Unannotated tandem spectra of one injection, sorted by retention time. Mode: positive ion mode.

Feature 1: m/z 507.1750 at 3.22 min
Very strong, 70-100%: 273.065 | Strong, 30-70%: 291.076 | Medium, 10-30%: 145.018 / 163.028 / 274.067 | Weak, 0-10%: 292.076

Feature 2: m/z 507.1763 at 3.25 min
Very strong, 70-100%: 273.065 | Strong, 30-70%: 291.075 | Medium, 10-30%: 145.018 / 163.029 / 274.069 | Weak, 0-10%: 181.041 / 292.080

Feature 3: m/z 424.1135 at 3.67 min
Very strong, 70-100%: 251.080 | Medium, 10-30%: 145.017 / 163.028 / 252.082 / 255.054 / 273.064 / 291.076 / 361.115 | Weak, 0-10%: 151.007 / 207.055

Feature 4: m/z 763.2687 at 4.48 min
Very strong, 70-100%: 401.112 | Medium, 10-30%: 273.065 / 291.075 / 402.115 | Weak, 0-10%: 403.110

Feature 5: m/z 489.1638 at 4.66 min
Very strong, 70-100%: 251.081 | Strong, 30-70%: 273.064 / 361.116 / 489.164 | Medium, 10-30%: 145.017 / 163.027 / 255.053 / 291.074 | Weak, 0-10%: 252.085 / 362.119

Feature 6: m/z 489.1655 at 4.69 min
Very strong, 70-100%: 251.080 | Strong, 30-70%: 273.064 / 361.118 / 489.165 | Medium, 10-30%: 145.017 / 163.028 / 252.082 / 255.051 / 291.076 | Weak, 0-10%: 362.119

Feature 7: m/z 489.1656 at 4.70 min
Very strong, 70-100%: 251.080 | Strong, 30-70%: 273.066 / 361.117 / 489.165 | Medium, 10-30%: 145.017 / 163.028 / 252.082 / 255.057 / 291.075 / 362.119

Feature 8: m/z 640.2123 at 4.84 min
Very strong, 70-100%: 361.119 | Strong, 30-70%: 251.079 | Medium, 10-30%: 273.063 / 362.122 / 471.157 / 640.210 | Weak, 0-10%: 252.085 / 291.075 / 317.092 / 379.088

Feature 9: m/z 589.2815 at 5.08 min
Very strong, 70-100%: 589.281 | Weak, 0-10%: 587.324

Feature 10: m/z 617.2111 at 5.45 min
Very strong, 70-100%: 489.164 / 617.212 | Strong, 30-70%: 251.081 / 273.064 / 361.116 | Medium, 10-30%: 291.074 / 490.169 | Weak, 0-10%: 252.084 / 362.120 / 401.113

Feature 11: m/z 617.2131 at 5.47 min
Very strong, 70-100%: 617.210 | Strong, 30-70%: 251.081 / 273.065 / 489.164 | Medium, 10-30%: 361.117 / 490.167 | Weak, 0-10%: 291.074 / 339.113 / 383.101 / 491.169

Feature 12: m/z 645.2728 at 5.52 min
Very strong, 70-100%: 645.271 | Medium, 10-30%: 473.195 | Weak, 0-10%: 155.073 / 173.079 / 217.111 / 385.146 / 411.159 / 412.170 / 474.197 / 499.215

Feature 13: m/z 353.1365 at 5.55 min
Very strong, 70-100%: 145.017 / 155.071 / 251.080 / 273.064 | Strong, 30-70%: 163.028 / 181.062 / 291.075 | Medium, 10-30%: 214.084 / 255.053 / 289.110

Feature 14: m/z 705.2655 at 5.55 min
Very strong, 70-100%: 705.266 | Strong, 30-70%: 361.116 | Medium, 10-30%: 251.080 / 273.065 / 291.073 / 489.161 | Weak, 0-10%: 252.083 / 339.116 / 362.118 / 471.154

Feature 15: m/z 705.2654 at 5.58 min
Very strong, 70-100%: 705.263 | Strong, 30-70%: 273.063 / 361.117 | Medium, 10-30%: 251.080 / 489.165 | Weak, 0-10%: 291.077 / 362.124 / 375.143 / 471.160 / 490.169

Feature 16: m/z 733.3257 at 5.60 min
Very strong, 70-100%: 733.326 | Medium, 10-30%: 217.107 | Weak, 0-10%: 155.070 / 173.081 / 219.077 / 281.111 / 433.203 / 473.197 / 474.195 / 499.213

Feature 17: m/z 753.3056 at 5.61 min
Very strong, 70-100%: 433.207 / 753.304 | Strong, 30-70%: 155.070 / 173.080 / 217.106 / 649.303 | Medium, 10-30%: 261.132 / 389.180 / 477.232 / 650.312

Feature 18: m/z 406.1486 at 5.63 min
Very strong, 70-100%: 155.071 | Strong, 30-70%: 162.990 / 379.088 | Medium, 10-30%: 160.976 / 164.987 / 173.082 / 273.030 / 289.034 / 291.036 / 377.087

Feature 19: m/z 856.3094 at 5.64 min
Very strong, 70-100%: 361.118 | Strong, 30-70%: 251.082 | Medium, 10-30%: 317.094 / 362.117 / 379.094 / 471.155 / 856.305 | Weak, 0-10%: 252.084 / 273.065 / 472.154

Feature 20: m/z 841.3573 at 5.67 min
Very strong, 70-100%: 841.355 | Weak, 0-10%: 361.122 / 561.253

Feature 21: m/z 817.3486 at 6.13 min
Very strong, 70-100%: 817.349 | Weak, 0-10%: 173.082

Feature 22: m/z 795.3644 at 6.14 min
Very strong, 70-100%: 155.071 / 217.107 / 433.208 | Strong, 30-70%: 173.081 / 389.181 | Medium, 10-30%: 156.074 / 345.154 / 434.212 / 605.280 / 649.307

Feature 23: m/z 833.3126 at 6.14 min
Very strong, 70-100%: 833.313 | Medium, 10-30%: 489.166 / 705.267 | Weak, 0-10%: 251.080 / 273.064 / 361.117 / 362.120 / 471.160 / 599.200 / 706.266

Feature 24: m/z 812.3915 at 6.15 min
Very strong, 70-100%: 173.081 / 217.107 / 433.204 | Strong, 30-70%: 155.070 / 389.181 / 649.308 | Medium, 10-30%: 111.043 / 345.157 / 561.258 / 605.282

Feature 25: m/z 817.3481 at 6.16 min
Very strong, 70-100%: 817.347 | Weak, 0-10%: 174.080 / 217.106 / 417.157 / 473.191 / 601.248 / 815.335

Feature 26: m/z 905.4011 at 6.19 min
Very strong, 70-100%: 905.401 | Weak, 0-10%: 155.070 / 173.080 / 322.117 / 397.161 / 408.153 / 430.166 / 433.204 / 461.184 / 461.688

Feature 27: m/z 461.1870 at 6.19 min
Very strong, 70-100%: 155.071 / 251.081 / 273.064 | Strong, 30-70%: 291.075 / 322.117 / 361.117 | Medium, 10-30%: 145.017 / 163.027 / 173.081 / 289.112

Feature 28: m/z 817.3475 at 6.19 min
Very strong, 70-100%: 817.345

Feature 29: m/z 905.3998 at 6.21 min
Very strong, 70-100%: 905.400 | Weak, 0-10%: 155.071 / 173.077 / 217.109 / 344.131 / 397.168 / 433.200 / 461.186 / 461.690 / 903.398

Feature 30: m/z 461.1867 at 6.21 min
Very strong, 70-100%: 155.071 / 251.080 / 273.063 | Strong, 30-70%: 322.117 / 361.119 | Medium, 10-30%: 111.044 / 145.018 / 163.026 / 173.081 / 181.062

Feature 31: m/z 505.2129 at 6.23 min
Very strong, 70-100%: 155.070 / 251.081 / 273.065 | Strong, 30-70%: 145.017 / 173.082 / 361.118 / 505.211 | Medium, 10-30%: 111.044 / 291.073 / 489.167

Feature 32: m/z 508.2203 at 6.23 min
Very strong, 70-100%: 155.071 / 251.081 / 508.218 | Strong, 30-70%: 273.064 / 361.115 / 505.211 / 505.711 | Medium, 10-30%: 173.081 / 255.051 / 291.076

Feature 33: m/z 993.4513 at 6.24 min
Very strong, 70-100%: 993.449 | Weak, 0-10%: 361.116 / 505.209 / 505.715 / 506.220

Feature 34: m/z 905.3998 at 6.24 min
Very strong, 70-100%: 905.401 | Weak, 0-10%: 155.068 / 505.214

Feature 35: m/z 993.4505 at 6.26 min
Very strong, 70-100%: 993.450

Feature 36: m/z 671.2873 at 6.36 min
Very strong, 70-100%: 671.287 | Weak, 0-10%: 671.105

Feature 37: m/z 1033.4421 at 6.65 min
Very strong, 70-100%: 1033.443 | Weak, 0-10%: 111.044 / 155.067 / 173.082 / 345.157 / 430.165 / 433.208 / 461.190 / 525.210 / 525.713

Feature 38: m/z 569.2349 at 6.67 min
Very strong, 70-100%: 155.070 / 251.079 / 273.064 / 361.115 | Strong, 30-70%: 111.043 / 173.081 / 217.107 / 291.075 / 430.167 / 489.162

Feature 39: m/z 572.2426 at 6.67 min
Very strong, 70-100%: 155.070 / 572.241 | Strong, 30-70%: 111.043 / 173.081 / 217.107 / 251.078 / 273.064 / 361.116 / 430.165 / 489.162

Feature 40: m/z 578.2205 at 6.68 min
Very strong, 70-100%: 155.069 / 173.080 | Strong, 30-70%: 217.108 / 291.037 / 379.086 | Medium, 10-30%: 111.044 / 156.076 / 273.023 / 289.034 / 377.088

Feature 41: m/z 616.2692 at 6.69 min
Very strong, 70-100%: 616.271 | Medium, 10-30%: 155.071 / 251.080 | Weak, 0-10%: 173.080 / 217.108 / 273.063 / 361.117 / 613.261 / 613.761 / 614.265

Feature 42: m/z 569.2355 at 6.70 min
Very strong, 70-100%: 155.070 / 251.080 / 361.119 | Strong, 30-70%: 173.079 / 273.065 / 430.165 / 489.162 | Medium, 10-30%: 217.108 / 291.072 / 322.116

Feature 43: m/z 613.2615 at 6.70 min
Very strong, 70-100%: 155.071 / 613.260 | Strong, 30-70%: 173.081 / 251.080 / 273.065 / 361.118 | Medium, 10-30%: 156.072 / 217.106 / 291.076 / 489.165

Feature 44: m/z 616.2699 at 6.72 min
Very strong, 70-100%: 616.268 | Medium, 10-30%: 155.071 / 173.080 | Weak, 0-10%: 217.108 / 251.080 / 273.065 / 361.117 / 613.258 / 613.763 / 614.263

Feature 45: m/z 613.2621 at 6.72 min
Very strong, 70-100%: 155.070 | Strong, 30-70%: 251.080 / 273.062 / 361.114 / 613.262 | Medium, 10-30%: 111.044 / 173.080 / 217.107 / 291.077 / 611.305

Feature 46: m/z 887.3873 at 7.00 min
Very strong, 70-100%: 887.386

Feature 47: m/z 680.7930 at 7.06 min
Very strong, 70-100%: 680.792 | Medium, 10-30%: 155.071 | Weak, 0-10%: 111.047 / 173.081 / 217.106 / 361.118 / 430.167 / 433.201 / 530.218 / 538.224

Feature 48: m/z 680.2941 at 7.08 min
Very strong, 70-100%: 680.294 | Medium, 10-30%: 155.070 / 173.079 | Weak, 0-10%: 111.045 / 217.108 / 251.081 / 273.065 / 361.117 / 430.171 / 489.164

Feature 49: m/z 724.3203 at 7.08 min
Very strong, 70-100%: 724.319 | Weak, 0-10%: 155.070 / 173.079 / 217.109 / 361.115 / 433.210 / 489.157 / 721.309 / 721.811 / 722.300

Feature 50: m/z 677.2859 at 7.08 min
Very strong, 70-100%: 155.071 / 173.079 | Strong, 30-70%: 111.044 / 217.106 / 361.115 | Medium, 10-30%: 156.072 / 251.079 / 430.168 / 433.208 / 489.161

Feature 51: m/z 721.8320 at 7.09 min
Very strong, 70-100%: 155.070 | Strong, 30-70%: 173.080 / 217.106 / 433.205 | Medium, 10-30%: 218.111 / 273.066 / 358.159 / 361.116 / 444.194 / 466.211

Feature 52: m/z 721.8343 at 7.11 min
Very strong, 70-100%: 155.070 / 173.082 | Strong, 30-70%: 111.043 / 156.075 / 217.110 / 358.161 / 433.204 / 466.211 | Medium, 10-30%: 273.067 / 361.120

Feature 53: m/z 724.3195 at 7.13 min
Very strong, 70-100%: 724.316 | Weak, 0-10%: 155.070 / 173.080 / 217.106 / 273.056 / 389.173 / 466.203 / 721.303

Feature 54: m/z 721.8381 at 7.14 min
Very strong, 70-100%: 155.069 | Strong, 30-70%: 173.083 / 261.132 / 273.067 / 361.107

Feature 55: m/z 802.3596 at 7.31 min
Very strong, 70-100%: 802.359 | Medium, 10-30%: 155.071 / 217.106 | Weak, 0-10%: 173.079 / 261.129 / 273.064

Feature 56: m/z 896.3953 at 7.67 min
Very strong, 70-100%: 896.398 | Medium, 10-30%: 155.070 | Weak, 0-10%: 111.042 / 173.081 / 217.107 / 218.109 / 261.134 / 389.179 / 433.205 / 434.209

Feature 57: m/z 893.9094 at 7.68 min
Very strong, 70-100%: 155.070 | Strong, 30-70%: 173.080 / 217.107 / 433.206 | Medium, 10-30%: 174.083 / 389.179 / 430.168 / 466.203 / 646.270 / 649.297

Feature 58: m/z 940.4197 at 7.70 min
Very strong, 70-100%: 940.419 | Medium, 10-30%: 155.070 / 433.205 | Weak, 0-10%: 111.047 / 173.078 / 217.109 / 455.184 / 649.309 / 937.900 / 938.407

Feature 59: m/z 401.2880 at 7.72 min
Very strong, 70-100%: 296.295 / 401.287 | Medium, 10-30%: 297.297 | Weak, 0-10%: 298.299

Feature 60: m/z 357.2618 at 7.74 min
Very strong, 70-100%: 357.261 | Strong, 30-70%: 296.295 | Weak, 0-10%: 297.295 / 298.304

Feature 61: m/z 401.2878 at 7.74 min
Very strong, 70-100%: 296.295 | Strong, 30-70%: 401.288 | Medium, 10-30%: 297.298 | Weak, 0-10%: 399.178

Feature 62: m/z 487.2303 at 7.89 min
Very strong, 70-100%: 487.230 | Medium, 10-30%: 419.173 | Weak, 0-10%: 142.938 / 365.145 / 367.280 / 383.153 / 401.168 / 437.188

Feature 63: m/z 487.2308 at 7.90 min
Very strong, 70-100%: 487.233 | Medium, 10-30%: 142.939 | Weak, 0-10%: 133.085 / 365.148 / 367.283 / 401.166 / 407.274 / 419.173 / 437.184

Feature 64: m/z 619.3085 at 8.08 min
Very strong, 70-100%: 619.309 | Weak, 0-10%: 499.359 / 500.359

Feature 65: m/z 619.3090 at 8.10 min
Very strong, 70-100%: 619.309 | Medium, 10-30%: 499.359 | Weak, 0-10%: 500.363 / 539.352 / 617.369

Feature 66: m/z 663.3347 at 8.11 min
Very strong, 70-100%: 663.336 | Weak, 0-10%: 543.386 / 563.406 / 661.389

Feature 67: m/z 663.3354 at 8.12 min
Very strong, 70-100%: 663.336 | Weak, 0-10%: 543.387 / 544.386 / 561.397 / 563.402 / 584.377

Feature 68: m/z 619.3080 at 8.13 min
Very strong, 70-100%: 619.310 | Weak, 0-10%: 133.086 / 169.200 / 177.111 / 499.357 / 500.364 / 539.346 / 617.370

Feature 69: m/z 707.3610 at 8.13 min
Very strong, 70-100%: 707.362 | Weak, 0-10%: 239.091 / 588.412 / 605.438 / 606.421 / 607.432 / 608.423

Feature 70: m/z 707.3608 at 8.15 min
Very strong, 70-100%: 707.362 | Weak, 0-10%: 587.412 / 588.410 / 605.409 / 606.427 / 607.429

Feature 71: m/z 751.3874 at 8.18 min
Very strong, 70-100%: 751.388 | Weak, 0-10%: 631.437 / 649.437 / 650.444 / 651.462

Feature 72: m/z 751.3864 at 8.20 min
Very strong, 70-100%: 751.391 | Weak, 0-10%: 631.444 / 650.440 / 651.461

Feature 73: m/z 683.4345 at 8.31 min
Very strong, 70-100%: 683.434 | Weak, 0-10%: 606.425

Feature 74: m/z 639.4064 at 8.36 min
Very strong, 70-100%: 639.405

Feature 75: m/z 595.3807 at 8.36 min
Very strong, 70-100%: 595.380

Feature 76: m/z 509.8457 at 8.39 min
Very strong, 70-100%: 507.329 | Strong, 30-70%: 508.331 | Weak, 0-10%: 133.086 / 144.073

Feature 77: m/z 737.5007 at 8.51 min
Very strong, 70-100%: 737.500

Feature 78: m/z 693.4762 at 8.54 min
Very strong, 70-100%: 693.475 | Weak, 0-10%: 133.085

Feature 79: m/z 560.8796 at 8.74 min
Very strong, 70-100%: 133.087 | Strong, 30-70%: 144.075 / 177.113 | Medium, 10-30%: 221.139 / 289.162 / 333.190 / 375.192 / 377.209 / 437.244

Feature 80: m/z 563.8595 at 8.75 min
Very strong, 70-100%: 563.860 | Strong, 30-70%: 561.396 | Medium, 10-30%: 427.207 | Weak, 0-10%: 133.085 / 144.077 / 333.193 / 377.211

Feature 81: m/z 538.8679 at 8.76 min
Very strong, 70-100%: 133.087 | Strong, 30-70%: 177.113 / 289.164 / 333.186 / 340.322 / 377.217 | Medium, 10-30%: 144.077 / 221.140 / 283.259 / 375.194

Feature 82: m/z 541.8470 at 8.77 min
Very strong, 70-100%: 541.846 | Medium, 10-30%: 133.085 / 177.111 / 340.319 | Weak, 0-10%: 102.070 / 144.077 / 166.087 / 221.142 / 333.188

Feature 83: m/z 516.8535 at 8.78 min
Very strong, 70-100%: 133.088 | Strong, 30-70%: 144.075 / 177.113 / 333.188 | Medium, 10-30%: 134.092 / 166.092 / 188.102 / 221.134 / 377.213 / 481.265

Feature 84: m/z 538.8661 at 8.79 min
Very strong, 70-100%: 133.085 / 177.112 | Strong, 30-70%: 144.075 / 166.088 / 210.117 / 283.256 / 340.318 / 377.208 / 419.231 / 525.290

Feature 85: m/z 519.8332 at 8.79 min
Very strong, 70-100%: 519.831 | Medium, 10-30%: 517.367 | Weak, 0-10%: 133.088 / 144.077 / 162.989 / 177.112 / 333.185 / 359.206 / 375.213 / 377.211

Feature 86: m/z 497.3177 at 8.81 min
Very strong, 70-100%: 497.319 | Weak, 0-10%: 133.085 / 144.076 / 177.113 / 188.099 / 221.138 / 333.190 / 377.211 / 494.310 / 494.814

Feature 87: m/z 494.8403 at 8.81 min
Very strong, 70-100%: 133.086 / 144.077 / 177.111 / 377.219 | Strong, 30-70%: 102.068 / 333.189 / 375.200 / 481.256 | Medium, 10-30%: 289.159 / 437.236

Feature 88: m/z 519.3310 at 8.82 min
Very strong, 70-100%: 519.330 | Medium, 10-30%: 517.369 | Weak, 0-10%: 144.077 / 162.989 / 177.107 / 289.166 / 375.220 / 377.210 / 516.822

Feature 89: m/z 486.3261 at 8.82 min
Very strong, 70-100%: 133.086 / 144.082 / 177.113 / 311.297 / 333.185 | Strong, 30-70%: 430.375

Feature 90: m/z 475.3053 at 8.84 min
Very strong, 70-100%: 475.305 | Medium, 10-30%: 473.345 | Weak, 0-10%: 133.085 / 144.077 / 166.087 / 177.111 / 188.101 / 311.287 / 333.184 / 377.215

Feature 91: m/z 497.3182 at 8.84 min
Very strong, 70-100%: 497.317 | Weak, 0-10%: 131.071 / 133.087 / 144.076 / 166.090 / 221.136 / 333.194 / 377.212 / 494.808

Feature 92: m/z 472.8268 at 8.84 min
Very strong, 70-100%: 133.086 / 177.110 / 333.188 | Strong, 30-70%: 144.079 / 166.086 / 189.043 / 289.160 / 375.195 / 377.210 / 419.224

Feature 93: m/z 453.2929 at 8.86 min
Very strong, 70-100%: 453.291 | Medium, 10-30%: 133.084 | Weak, 0-10%: 144.077 / 166.085 / 289.166 / 334.190 / 377.215 / 437.233 / 450.283 / 450.787

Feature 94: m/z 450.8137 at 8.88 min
Very strong, 70-100%: 369.296 | Strong, 30-70%: 133.087 / 144.077 | Medium, 10-30%: 177.109 / 221.141 / 261.133 / 289.162 / 333.186 / 377.216 / 437.233

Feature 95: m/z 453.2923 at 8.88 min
Very strong, 70-100%: 453.293 | Medium, 10-30%: 333.186 | Weak, 0-10%: 133.083 / 144.079 / 166.092 / 370.300 / 437.235 / 450.287 / 450.789 / 451.289

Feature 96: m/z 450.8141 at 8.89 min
Very strong, 70-100%: 369.297 | Medium, 10-30%: 370.297 | Weak, 0-10%: 166.087 / 333.187

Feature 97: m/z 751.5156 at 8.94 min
Very strong, 70-100%: 751.515

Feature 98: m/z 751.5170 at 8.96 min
Very strong, 70-100%: 751.518

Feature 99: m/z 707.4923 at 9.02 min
Very strong, 70-100%: 707.492

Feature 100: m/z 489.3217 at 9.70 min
Very strong, 70-100%: 489.320 | Weak, 0-10%: 133.087 / 144.074 / 177.114 / 289.163 / 333.187 / 377.207 / 421.243

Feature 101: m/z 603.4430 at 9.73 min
Very strong, 70-100%: 603.445 | Weak, 0-10%: 311.297

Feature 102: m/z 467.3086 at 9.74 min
Very strong, 70-100%: 467.307 | Medium, 10-30%: 437.233 | Weak, 0-10%: 133.086

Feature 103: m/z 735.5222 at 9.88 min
Very strong, 70-100%: 735.522

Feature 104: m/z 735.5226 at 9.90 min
Very strong, 70-100%: 735.521 | Weak, 0-10%: 650.915

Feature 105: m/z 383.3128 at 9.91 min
Very strong, 70-100%: 383.312 | Strong, 30-70%: 368.388 | Weak, 0-10%: 98.985 / 338.375 / 350.372

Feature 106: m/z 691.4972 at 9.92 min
Very strong, 70-100%: 691.497 | Weak, 0-10%: 133.087

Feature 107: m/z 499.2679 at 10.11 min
Very strong, 70-100%: 499.268 | Medium, 10-30%: 142.939 | Weak, 0-10%: 419.312 / 496.320

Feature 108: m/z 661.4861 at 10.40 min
Very strong, 70-100%: 661.485 | Weak, 0-10%: 661.580

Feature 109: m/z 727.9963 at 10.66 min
Very strong, 70-100%: 133.087 / 144.076 / 177.114 | Strong, 30-70%: 166.088 / 188.101 / 377.212 / 469.346 | Medium, 10-30%: 276.158 / 333.194

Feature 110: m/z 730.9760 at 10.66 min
Very strong, 70-100%: 730.976 | Weak, 0-10%: 133.086 / 144.075 / 166.091 / 188.100 / 210.116 / 333.193 / 377.214 / 421.244

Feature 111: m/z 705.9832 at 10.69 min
Very strong, 70-100%: 133.086 / 177.113 | Strong, 30-70%: 144.077 / 166.089 / 210.114 / 221.137 / 377.213 / 421.235 / 701.400 | Medium, 10-30%: 499.349

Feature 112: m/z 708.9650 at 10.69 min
Very strong, 70-100%: 708.965 | Weak, 0-10%: 133.086 / 144.076 / 166.091 / 177.112 / 188.104 / 210.111 / 289.154 / 333.181 / 377.214

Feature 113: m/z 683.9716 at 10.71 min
Very strong, 70-100%: 133.087 / 144.077 / 166.089 / 177.112 | Strong, 30-70%: 146.092 / 221.137 / 289.160 / 333.191 / 377.216 / 421.236

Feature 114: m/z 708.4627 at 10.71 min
Very strong, 70-100%: 708.464 | Weak, 0-10%: 133.087 / 144.078 / 166.092 / 177.111 / 188.105 / 221.139

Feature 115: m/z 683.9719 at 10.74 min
Very strong, 70-100%: 133.087 / 166.090 | Strong, 30-70%: 134.090 / 144.075 / 177.113 / 221.140 / 289.160 / 333.182 / 421.237 | Medium, 10-30%: 463.249

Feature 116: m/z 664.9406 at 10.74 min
Very strong, 70-100%: 664.937 | Weak, 0-10%: 134.095 / 144.077 / 166.087 / 177.113 / 188.099 / 333.189 / 377.213 / 657.356

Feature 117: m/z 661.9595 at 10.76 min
Very strong, 70-100%: 133.087 / 166.089 / 177.111 | Strong, 30-70%: 144.076 / 188.101 / 210.118 / 333.192 / 377.214 / 421.245 / 659.469

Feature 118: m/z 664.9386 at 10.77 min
Very strong, 70-100%: 664.940 | Weak, 0-10%: 144.077 / 166.088 / 177.111 / 188.102 / 210.109 / 221.139 / 314.242 / 333.190 / 377.215

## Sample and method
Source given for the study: Homo sapiens
Mass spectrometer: maXis
Material: child mattress dust
Health: no asthma
Study: Mattress Dust
Keywords: asthma
